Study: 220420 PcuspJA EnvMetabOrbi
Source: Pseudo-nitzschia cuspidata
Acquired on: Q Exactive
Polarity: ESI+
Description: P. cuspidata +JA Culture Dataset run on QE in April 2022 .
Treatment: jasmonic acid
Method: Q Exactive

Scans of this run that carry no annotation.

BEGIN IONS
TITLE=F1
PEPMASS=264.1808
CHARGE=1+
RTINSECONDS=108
246.1130 100
95.0491 56
169.0861 54
211.0602 54
97.0650 50
229.1047 50
109.0652 49
111.0809 42
113.0602 39
193.0853 39
137.0597 38
165.0910 35
246.1511 32
87.0440 32
211.0961 31
204.1024 31
149.9038 30
176.0343 30
251.8485 29
143.8703 28
80.8765 25
END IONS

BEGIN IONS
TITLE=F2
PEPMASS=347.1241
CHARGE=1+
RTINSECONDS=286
329.1132 100
347.1206 74
115.0755 55
311.1026 45
123.0805 42
97.0649 33
155.1069 20
283.1071 18
121.1014 15
95.0856 15
137.0962 13
99.0439 11
101.0597 11
109.1012 11
141.0910 10
111.0803 9
255.0747 8
139.0748 8
329.1744 7
301.1160 7
109.0643 6
269.0899 6
93.0695 6
153.0901 6
107.0853 6
135.0797 6
119.0849 5
95.0487 5
END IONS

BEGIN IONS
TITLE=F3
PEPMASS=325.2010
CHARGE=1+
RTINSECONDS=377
123.0805 100
325.1983 82
121.1014 63
97.0648 53
179.1068 52
137.0963 50
109.0649 46
113.0598 44
169.0862 41
111.0806 38
109.1012 37
267.1593 33
139.0757 30
163.1120 27
95.0857 27
107.0856 24
115.0756 24
101.0597 23
153.0910 21
125.0960 21
99.0805 21
86.0967 21
139.1118 21
307.1901 21
93.0701 21
91.0543 20
249.1484 20
289.1796 20
END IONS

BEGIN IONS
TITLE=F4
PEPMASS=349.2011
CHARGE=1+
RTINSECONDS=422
349.1985 100
109.1014 60
123.0805 38
331.1900 27
121.1011 25
93.0700 23
79.0546 22
149.0962 22
95.0855 20
121.0648 19
97.0649 16
133.1015 16
105.0699 16
119.0858 16
161.0599 16
107.0855 15
167.0704 14
81.0702 14
109.0649 14
135.0806 14
131.0860 13
91.0543 12
313.1793 12
137.0963 12
133.0648 12
95.0491 12
151.0754 11
189.1274 11
END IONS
